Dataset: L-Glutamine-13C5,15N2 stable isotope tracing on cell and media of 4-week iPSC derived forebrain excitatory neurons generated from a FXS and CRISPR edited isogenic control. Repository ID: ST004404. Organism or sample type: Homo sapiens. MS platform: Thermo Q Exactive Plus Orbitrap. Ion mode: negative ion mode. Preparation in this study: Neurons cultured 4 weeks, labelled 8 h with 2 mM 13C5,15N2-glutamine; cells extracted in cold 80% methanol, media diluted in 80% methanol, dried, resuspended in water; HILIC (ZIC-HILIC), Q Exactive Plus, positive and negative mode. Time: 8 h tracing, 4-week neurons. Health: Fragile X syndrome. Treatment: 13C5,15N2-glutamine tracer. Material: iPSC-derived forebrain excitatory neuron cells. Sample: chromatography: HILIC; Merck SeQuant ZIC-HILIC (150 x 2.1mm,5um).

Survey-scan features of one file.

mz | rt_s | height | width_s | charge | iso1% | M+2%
136.990 | 405 | 8.4e4 | 24 | - | - | -
423.158 | 405 | 7.0e4 | 16 | - | - | -
185.027 | 405 | 6.9e4 | 14 | - | - | -
602.154 | 405 | 6.2e4 | 13 | 1 | 30 | -
221.104 | 406 | 1.8e5 | 46 | - | - | -
194.083 | 406 | 1.8e5 | 11 | - | - | -
150.055 | 406 | 1.6e5 | 14 | - | - | -
432.010 | 406 | 1.4e5 | 15 | - | - | -
142.981 | 406 | 1.1e5 | 42 | - | - | -
180.144 | 406 | 9.8e4 | 13 | - | - | -
184.006 | 406 | 8.5e4 | 17 | - | - | -
362.146 | 406 | 8.2e4 | 11 | - | - | -
202.108 | 406 | 7.2e4 | 13 | - | - | -
77.968 | 406 | 7.1e4 | 37 | - | - | -
110.975 | 406 | 5.9e4 | 13 | - | - | -
457.147 | 406 | 5.6e4 | 10 | - | - | -
121.028 | 408 | 4.9e5 | 190 | - | - | -
180.058 | 408 | 2.9e5 | 9 | - | - | -
134.060 | 408 | 1.9e5 | 22 | - | - | -
180.059 | 408 | 1.9e5 | 6 | - | - | -
297.153 | 408 | 1.5e5 | 64 | 1 | 25 | -
238.128 | 408 | 8.9e4 | 23 | - | - | -
383.113 | 408 | 7.9e4 | 4 | - | - | -
179.989 | 408 | 6.8e4 | 6 | - | - | -
238.025 | 408 | 6.3e4 | 10 | - | - | -
126.904 | 408 | 5.7e4 | 30 | - | - | -
360.131 | 408 | 6.1e4 | 23 | - | - | -
608.162 | 408 | 5.5e4 | 17 | 1 | 35 | -
170.996 | 409 | 4.9e5 | 24 | - | - | -
232.925 | 409 | 3.0e5 | 25 | - | - | -
265.044 | 409 | 2.6e5 | 14 | 1 | 9 | -
169.097 | 409 | 2.3e5 | 76 | - | - | -
456.143 | 409 | 2.1e5 | 9 | - | - | -
158.060 | 409 | 1.5e5 | 37 | - | - | -
140.071 | 409 | 1.3e5 | 72 | - | - | -
152.001 | 409 | 1.3e5 | 52 | - | - | -
135.011 | 409 | 1.2e5 | 22 | - | - | -
235.076 | 409 | 9.3e4 | 10 | - | - | -
218.022 | 409 | 8.9e4 | 24 | - | - | -
227.108 | 409 | 7.8e4 | 36 | - | - | -
